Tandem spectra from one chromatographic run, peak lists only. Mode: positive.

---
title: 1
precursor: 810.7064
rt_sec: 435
masses: [115.021, 133.029, 142.121, 143.014, 143.136, 144.016, 145.011, 151.119, 161.024, 163.020, 226.008, 226.950, 229.200, 235.013, 250.195, 251.936, 281.125, 293.137, 295.148, 296.297, 297.203, 297.292, 329.202, 330.216, 443.388, 454.030, 454.356, 537.389, 537.440, 538.398, 539.398, 543.345, 552.790, 686.319, 731.458, 808.501]
heights: [246, 184, 169, 999, 169, 236, 261, 225, 184, 179, 205, 256, 266, 230, 190, 266, 215, 241, 297, 215, 251, 179, 174, 205, 174, 230, 220, 379, 261, 215, 405, 210, 210, 179, 190, 210]

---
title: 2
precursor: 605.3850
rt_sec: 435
masses: [128.949, 157.083, 162.926, 164.934, 168.861, 170.954, 179.045, 202.959, 244.047, 283.264, 327.175, 358.231, 427.190, 431.247, 443.191, 485.210, 517.363, 524.244, 537.266, 537.395, 537.520, 537.705, 538.391, 538.457, 538.928, 539.062, 539.381, 542.845, 559.564, 571.358, 586.375, 602.593, 603.321, 603.358, 603.434]
heights: [157, 230, 166, 215, 88, 211, 220, 152, 309, 215, 215, 230, 142, 211, 118, 176, 230, 191, 142, 999, 49, 152, 348, 147, 34, 113, 196, 152, 157, 191, 132, 201, 230, 113, 446]

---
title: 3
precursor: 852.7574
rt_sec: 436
masses: [89.010, 93.072, 98.074, 115.020, 131.176, 143.015, 144.013, 145.016, 156.134, 161.032, 199.099, 212.198, 226.212, 226.955, 256.054, 275.021, 301.280, 329.210, 330.224, 337.046, 337.114, 340.128, 341.370, 373.112, 417.203, 499.052, 503.106, 524.267, 537.390, 537.428, 538.377, 546.384, 570.222, 681.348, 782.555, 830.546]
heights: [191, 227, 177, 445, 173, 999, 331, 241, 186, 191, 173, 350, 200, 191, 209, 191, 186, 699, 372, 204, 241, 182, 227, 177, 182, 204, 236, 218, 281, 354, 268, 213, 254, 182, 263, 200]

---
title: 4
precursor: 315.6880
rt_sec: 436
masses: [53.044, 81.968, 91.057, 106.067, 114.012, 121.066, 128.947, 132.073, 133.834, 136.946, 141.021, 141.025, 146.072, 161.093, 162.967, 167.078, 167.096, 179.125, 183.003, 183.119, 198.131, 235.999, 240.179, 242.238, 253.091, 255.023, 261.249, 313.211]
heights: [178, 294, 392, 384, 455, 401, 98, 348, 178, 339, 999, 874, 580, 401, 366, 392, 170, 303, 330, 419, 321, 437, 178, 384, 357, 196, 330, 250]

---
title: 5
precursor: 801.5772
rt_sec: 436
masses: [62.037, 79.977, 162.931, 204.989, 220.973, 222.995, 231.953, 234.950, 247.024, 259.021, 285.080, 287.061, 289.181, 329.113, 331.103, 375.704, 405.127, 459.268, 460.281, 461.291, 509.155, 512.147, 537.392, 538.382, 541.862, 543.373, 543.874, 544.368, 544.865, 545.871, 576.780, 679.317, 749.355, 750.352, 751.364, 752.385]
heights: [227, 209, 227, 213, 213, 218, 241, 372, 277, 223, 232, 331, 232, 250, 513, 245, 291, 377, 232, 300, 459, 209, 790, 390, 241, 759, 445, 999, 695, 250, 236, 263, 413, 363, 722, 309]

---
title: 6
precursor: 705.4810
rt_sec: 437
masses: [151.841, 159.055, 173.095, 195.114, 243.131, 243.218, 329.194, 330.122, 381.202, 385.173, 386.154, 387.246, 408.769, 458.297, 530.254, 531.024, 535.408, 537.369, 538.406, 552.289, 559.272, 569.205, 619.899, 629.800, 655.690, 659.467, 661.464, 662.501, 663.449, 676.302, 677.457, 683.438, 701.497, 702.536, 702.847, 705.478]
heights: [174, 225, 89, 108, 166, 159, 105, 135, 139, 151, 128, 155, 256, 174, 105, 116, 89, 116, 112, 108, 120, 101, 120, 81, 112, 139, 139, 108, 101, 174, 128, 186, 174, 101, 116, 999]

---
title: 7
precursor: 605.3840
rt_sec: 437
masses: [68.010, 116.932, 180.944, 255.226, 280.884, 288.186, 292.316, 309.225, 310.315, 330.177, 366.293, 370.024, 393.198, 416.260, 419.368, 482.513, 485.863, 508.891, 517.350, 517.389, 532.304, 537.390, 538.390, 539.384, 543.549, 546.463, 561.340, 587.957, 595.733, 597.902, 602.471, 603.082, 603.312, 603.437, 603.542, 605.383]
heights: [107, 130, 163, 150, 130, 140, 143, 160, 80, 93, 83, 140, 113, 77, 140, 103, 93, 67, 113, 137, 117, 509, 256, 140, 73, 146, 117, 73, 77, 120, 133, 113, 110, 999, 87, 316]

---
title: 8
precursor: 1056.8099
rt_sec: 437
masses: [537.393, 538.396, 539.394, 540.396, 541.395, 543.373, 543.874]
heights: [920, 999, 509, 141, 39, 34, 24]

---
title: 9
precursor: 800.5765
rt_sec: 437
masses: [162.935, 180.184, 182.945, 196.925, 202.971, 216.981, 218.997, 220.986, 222.969, 230.998, 232.090, 234.988, 245.009, 247.021, 275.044, 280.084, 288.237, 329.106, 331.089, 331.110, 333.099, 375.187, 459.281, 460.273, 511.143, 528.825, 537.388, 538.399, 543.370, 543.869, 544.351, 544.386, 544.872, 679.371, 749.361, 751.356]
heights: [518, 299, 353, 390, 536, 311, 335, 481, 390, 353, 329, 457, 500, 305, 305, 329, 335, 560, 804, 914, 426, 372, 518, 530, 360, 323, 774, 634, 999, 901, 360, 451, 767, 372, 761, 822]

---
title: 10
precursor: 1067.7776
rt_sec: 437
masses: [137.915, 143.015, 216.912, 236.082, 308.928, 329.211, 343.317, 346.226, 430.702, 437.207, 507.244, 515.417, 536.408, 537.398, 538.393, 539.404, 546.258, 548.018, 548.237, 551.407, 551.869, 552.417, 553.276, 553.364, 553.483, 553.848, 554.366, 554.420, 555.371, 556.393, 558.251, 559.272, 588.348, 687.320, 719.348, 800.625]
heights: [266, 369, 197, 202, 202, 177, 172, 226, 172, 177, 172, 207, 290, 600, 236, 197, 207, 202, 276, 438, 182, 187, 202, 999, 182, 172, 394, 217, 546, 187, 197, 182, 202, 197, 197, 197]

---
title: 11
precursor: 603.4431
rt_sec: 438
masses: [127.116, 178.947, 180.941, 200.114, 213.139, 221.184, 223.264, 268.091, 268.942, 287.137, 294.130, 298.172, 302.089, 304.255, 309.159, 332.111, 343.100, 426.355, 427.289, 431.206, 432.786, 444.235, 445.285, 489.323, 498.834, 517.357, 537.390, 537.645, 538.391, 542.349, 552.355, 557.908, 601.412, 601.446, 601.529, 603.442]
heights: [148, 160, 215, 211, 113, 160, 137, 180, 140, 176, 254, 140, 129, 133, 121, 180, 125, 219, 168, 172, 191, 148, 168, 140, 152, 207, 535, 187, 316, 156, 148, 176, 117, 133, 133, 999]

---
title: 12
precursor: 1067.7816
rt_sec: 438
masses: [129.984, 143.018, 161.032, 180.946, 318.343, 319.224, 329.222, 347.309, 408.138, 417.101, 431.144, 437.769, 474.507, 516.409, 533.522, 536.238, 537.396, 538.387, 539.398, 544.362, 547.264, 548.284, 549.338, 550.327, 551.336, 551.411, 552.426, 553.370, 553.431, 554.240, 554.370, 555.374, 556.151, 574.698, 651.401, 685.933]
heights: [216, 481, 254, 238, 259, 205, 221, 227, 211, 221, 194, 356, 286, 189, 173, 178, 999, 583, 340, 232, 221, 227, 216, 205, 216, 648, 200, 859, 221, 297, 340, 378, 227, 178, 194, 189]

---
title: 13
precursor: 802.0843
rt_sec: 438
masses: [122.976, 162.933, 164.934, 173.832, 180.943, 180.964, 182.942, 183.952, 216.060, 222.994, 233.008, 233.025, 234.957, 236.952, 249.038, 261.033, 263.043, 289.238, 329.106, 369.236, 373.675, 459.276, 513.150, 537.393, 538.389, 543.372, 543.873, 544.873, 545.377, 605.307, 677.340, 680.353, 749.352, 750.368, 751.359, 754.366]
heights: [312, 619, 307, 324, 710, 329, 284, 290, 301, 290, 465, 295, 443, 284, 301, 307, 290, 295, 704, 290, 290, 471, 397, 676, 409, 999, 443, 721, 290, 352, 340, 295, 687, 494, 670, 290]

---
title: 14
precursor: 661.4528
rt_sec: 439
masses: [115.108, 174.144, 210.977, 223.172, 225.993, 245.009, 245.159, 300.148, 312.039, 312.190, 333.091, 364.151, 365.147, 383.143, 389.250, 431.264, 439.201, 441.224, 447.290, 450.271, 463.082, 464.493, 489.257, 495.265, 496.263, 517.834, 551.323, 579.331, 601.998, 615.448, 619.895, 652.692, 658.389, 658.537, 659.897, 661.449]
heights: [151, 115, 139, 151, 191, 163, 115, 159, 171, 219, 163, 119, 123, 187, 147, 171, 135, 147, 175, 227, 171, 139, 135, 191, 159, 183, 187, 131, 135, 123, 255, 139, 127, 143, 147, 999]

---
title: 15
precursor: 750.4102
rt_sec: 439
masses: [93.127, 113.063, 115.076, 161.107, 173.134, 174.131, 205.988, 238.169, 239.129, 243.967, 299.014, 317.034, 346.093, 361.168, 363.256, 368.108, 381.164, 409.140, 521.200, 537.371, 538.398, 541.339, 577.149, 609.910, 631.425, 642.935, 654.279, 661.887, 693.336, 693.969, 694.347, 709.378, 709.734, 710.388, 711.373, 712.373]
heights: [126, 188, 155, 141, 148, 126, 213, 155, 173, 166, 162, 137, 159, 170, 133, 141, 155, 260, 130, 141, 130, 144, 133, 141, 151, 148, 130, 213, 162, 144, 216, 999, 177, 397, 325, 224]

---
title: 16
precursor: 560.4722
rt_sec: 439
masses: [120.087, 153.102, 163.112, 169.039, 171.124, 174.126, 177.127, 194.797, 238.117, 283.013, 287.147, 297.028, 298.051, 363.878, 387.363, 388.241, 396.465, 402.257, 406.351, 421.687, 437.207, 518.015, 531.983, 535.561, 539.340, 544.223, 553.198, 555.208, 557.391, 557.555, 558.514, 558.580]
heights: [980, 615, 807, 557, 999, 768, 691, 807, 807, 865, 691, 576, 634, 999, 730, 768, 519, 634, 653, 519, 826, 750, 519, 845, 519, 538, 673, 538, 807, 480, 673, 826]

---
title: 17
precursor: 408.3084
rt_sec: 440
masses: [122.058, 134.143, 135.112, 136.072, 145.981, 163.153, 177.008, 186.939, 206.155, 207.115, 219.179, 220.176, 238.129, 248.198, 250.178, 266.168, 269.131, 282.037, 287.130, 289.259, 302.795, 304.133]
heights: [602, 73, 558, 661, 500, 514, 500, 485, 455, 749, 999, 646, 573, 823, 955, 691, 470, 455, 529, 646, 470, 426]

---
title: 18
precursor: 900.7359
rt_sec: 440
masses: [95.084, 107.085, 111.079, 113.094, 114.089, 123.041, 123.117, 131.082, 132.080, 134.099, 143.018, 144.014, 146.106, 149.871, 163.149, 173.131, 175.146, 176.155, 180.182, 184.165, 193.158, 199.200, 201.075, 210.159, 228.197, 244.184, 255.121, 329.205, 372.306, 388.282, 446.268, 530.227, 533.274, 537.399, 621.432, 880.255]
heights: [622, 785, 302, 327, 276, 270, 459, 377, 320, 270, 402, 302, 289, 327, 276, 327, 534, 308, 283, 264, 270, 358, 270, 314, 999, 258, 352, 308, 276, 289, 295, 270, 333, 314, 283, 289]

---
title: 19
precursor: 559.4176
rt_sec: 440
masses: [103.021, 123.122, 145.105, 163.153, 178.098, 184.885, 199.127, 223.094, 245.131, 252.050, 280.014, 281.015, 297.035, 298.048, 300.306, 301.208, 309.033, 329.899, 350.159, 436.321, 442.132, 451.269, 465.420, 472.376, 473.350, 474.346, 481.976, 484.233, 488.372, 540.557, 554.777, 556.193, 556.630, 557.200, 557.349, 559.422]
heights: [218, 156, 148, 234, 132, 177, 222, 193, 156, 156, 136, 140, 140, 164, 103, 493, 132, 136, 193, 152, 197, 136, 115, 136, 156, 140, 160, 103, 127, 160, 140, 107, 99, 177, 136, 999]

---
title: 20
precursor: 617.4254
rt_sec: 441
masses: [77.025, 116.932, 134.013, 147.070, 152.961, 168.936, 178.936, 183.070, 184.168, 186.137, 186.949, 208.895, 218.989, 230.997, 232.994, 240.959, 241.970, 242.955, 247.014, 254.058, 299.335, 305.189, 356.283, 398.263, 409.148, 410.139, 411.151, 411.163, 538.388, 550.341, 577.339, 578.333, 579.328, 580.338, 615.458, 617.421]
heights: [114, 107, 98, 112, 91, 519, 105, 119, 105, 103, 165, 105, 98, 91, 96, 999, 135, 348, 89, 142, 96, 87, 94, 89, 274, 126, 105, 89, 101, 91, 487, 155, 123, 117, 101, 976]

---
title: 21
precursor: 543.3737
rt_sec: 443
masses: [120.983, 123.114, 139.145, 144.941, 158.995, 160.936, 162.935, 165.997, 168.996, 180.946, 182.945, 188.989, 190.969, 192.966, 197.133, 202.973, 212.167, 216.988, 218.998, 219.969, 224.968, 234.954, 234.990, 235.954, 236.984, 240.979, 252.958, 254.950, 329.108, 331.109, 370.228, 379.199, 383.160, 400.136, 503.273, 540.391]
heights: [281, 269, 311, 293, 269, 323, 502, 263, 311, 377, 335, 299, 275, 365, 281, 425, 353, 275, 526, 353, 287, 658, 275, 341, 341, 323, 305, 305, 712, 592, 287, 323, 299, 341, 287, 999]

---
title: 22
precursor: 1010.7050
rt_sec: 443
masses: [496.293, 497.297, 537.394, 538.398, 539.398]
heights: [343, 74, 999, 241, 100]

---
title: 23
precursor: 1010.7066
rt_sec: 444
masses: [107.970, 221.172, 223.136, 239.181, 276.340, 277.121, 299.696, 329.219, 332.877, 342.272, 360.118, 361.074, 369.204, 419.253, 429.753, 445.109, 460.201, 461.824, 494.798, 495.280, 496.291, 497.293, 498.308, 513.355, 536.082, 536.992, 537.290, 537.392, 538.103, 538.293, 538.393, 539.389, 540.395, 541.378, 579.320, 939.602]
heights: [30, 30, 33, 41, 32, 28, 30, 30, 32, 32, 33, 32, 36, 29, 31, 33, 30, 33, 35, 28, 555, 161, 49, 30, 29, 30, 41, 999, 53, 42, 420, 70, 30, 31, 36, 30]

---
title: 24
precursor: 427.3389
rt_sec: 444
masses: [105.068, 117.007, 122.075, 143.103, 161.108, 162.932, 175.141, 196.117, 203.053, 215.044, 254.979, 317.023, 331.394, 368.216, 372.732, 378.035, 382.346, 384.135, 389.223, 394.285, 395.301, 397.846, 412.986, 413.277, 424.329, 424.402, 425.267, 425.341, 427.336]
heights: [140, 57, 190, 132, 90, 129, 161, 186, 140, 211, 122, 90, 75, 136, 183, 150, 97, 90, 118, 111, 111, 226, 183, 86, 143, 104, 39, 90, 999]

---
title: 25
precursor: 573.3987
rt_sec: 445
masses: [111.111, 165.155, 168.937, 186.949, 190.115, 192.093, 196.025, 202.994, 211.035, 213.241, 221.785, 240.959, 276.141, 312.303, 322.755, 329.165, 343.337, 347.212, 370.143, 377.335, 393.234, 396.957, 397.227, 398.947, 409.130, 409.139, 410.805, 469.318, 487.181, 487.282, 490.909, 503.326, 555.429, 571.316, 571.387, 573.393]
heights: [269, 231, 177, 193, 193, 344, 236, 188, 199, 204, 338, 285, 188, 226, 231, 226, 204, 199, 161, 210, 210, 204, 204, 193, 231, 231, 166, 215, 199, 183, 172, 263, 220, 279, 166, 999]

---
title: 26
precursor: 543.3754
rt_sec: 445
masses: [140.996, 149.133, 155.019, 157.011, 161.939, 162.934, 164.926, 167.926, 177.090, 178.930, 180.944, 182.942, 192.929, 199.003, 219.004, 219.046, 220.973, 220.992, 234.965, 245.014, 297.090, 330.120, 340.180, 341.194, 380.193, 403.263, 404.164, 412.965, 421.153, 423.253, 436.308, 502.321, 540.382, 540.401, 541.396, 541.406]
heights: [553, 553, 500, 478, 457, 606, 574, 531, 606, 478, 999, 468, 478, 521, 489, 489, 489, 553, 531, 563, 468, 489, 521, 531, 500, 531, 468, 489, 563, 468, 478, 521, 531, 659, 478, 670]

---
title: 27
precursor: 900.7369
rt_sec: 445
masses: [73.976, 93.066, 95.085, 111.080, 113.060, 119.090, 121.103, 123.122, 127.076, 133.100, 135.020, 137.100, 143.015, 151.109, 153.117, 163.145, 173.133, 175.147, 180.181, 185.893, 193.159, 198.196, 208.161, 209.159, 213.176, 228.202, 245.174, 247.736, 254.883, 330.231, 373.228, 388.100, 537.385, 538.396, 897.656, 898.607]
heights: [404, 336, 625, 404, 336, 404, 336, 420, 701, 541, 366, 427, 587, 686, 397, 999, 762, 801, 351, 412, 709, 366, 374, 420, 381, 351, 366, 366, 343, 343, 351, 397, 557, 412, 366, 351]

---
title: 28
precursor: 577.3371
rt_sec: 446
masses: [73.085, 106.916, 142.941, 143.021, 158.962, 168.936, 169.938, 170.931, 175.043, 185.117, 186.945, 196.906, 198.950, 222.952, 233.082, 240.955, 241.934, 242.956, 243.038, 243.957, 391.188, 399.045, 409.146, 411.163, 413.147, 424.196, 447.303, 457.284, 480.211, 507.338, 552.481, 574.387, 574.450, 575.401, 577.331, 577.342]
heights: [185, 255, 190, 255, 228, 353, 212, 223, 244, 179, 440, 190, 179, 212, 271, 510, 217, 217, 277, 185, 185, 212, 999, 244, 195, 212, 212, 223, 228, 239, 212, 402, 212, 233, 179, 212]

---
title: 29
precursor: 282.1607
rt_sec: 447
masses: [107.049, 112.957, 119.051, 119.075, 119.092, 120.057, 120.082, 121.061, 123.032, 128.063, 132.083, 134.110, 135.073, 135.122, 156.077, 168.081, 170.092, 179.117, 181.078, 183.068, 184.075, 184.111, 190.873, 196.113, 197.127, 198.103, 201.762, 210.127, 220.867, 223.121, 226.096, 239.092, 239.138, 266.142, 279.921, 282.161]
heights: [268, 235, 246, 207, 197, 470, 246, 268, 273, 246, 240, 197, 235, 311, 202, 295, 218, 224, 393, 568, 224, 257, 251, 218, 197, 486, 235, 306, 257, 431, 999, 257, 268, 268, 295, 382]

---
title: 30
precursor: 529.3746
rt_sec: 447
masses: [51.985, 105.001, 105.031, 106.006, 106.992, 115.019, 119.083, 123.109, 143.015, 144.076, 161.019, 163.089, 174.131, 178.888, 215.140, 269.001, 282.147, 313.144, 329.213, 331.270, 341.204, 356.208, 367.112, 400.382, 421.160, 423.213, 426.338, 449.241, 455.230, 461.315, 473.237, 483.379, 487.319, 497.324, 527.388, 529.369]
heights: [140, 434, 124, 147, 121, 192, 151, 121, 675, 147, 128, 200, 140, 162, 162, 132, 173, 162, 140, 128, 117, 143, 211, 124, 136, 128, 132, 121, 211, 124, 155, 132, 143, 140, 147, 999]

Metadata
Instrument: maXis
Run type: standard
Dose: 10 µM
Extract: methanol
Title: NIH Pharmacologically Active Library
MassIVE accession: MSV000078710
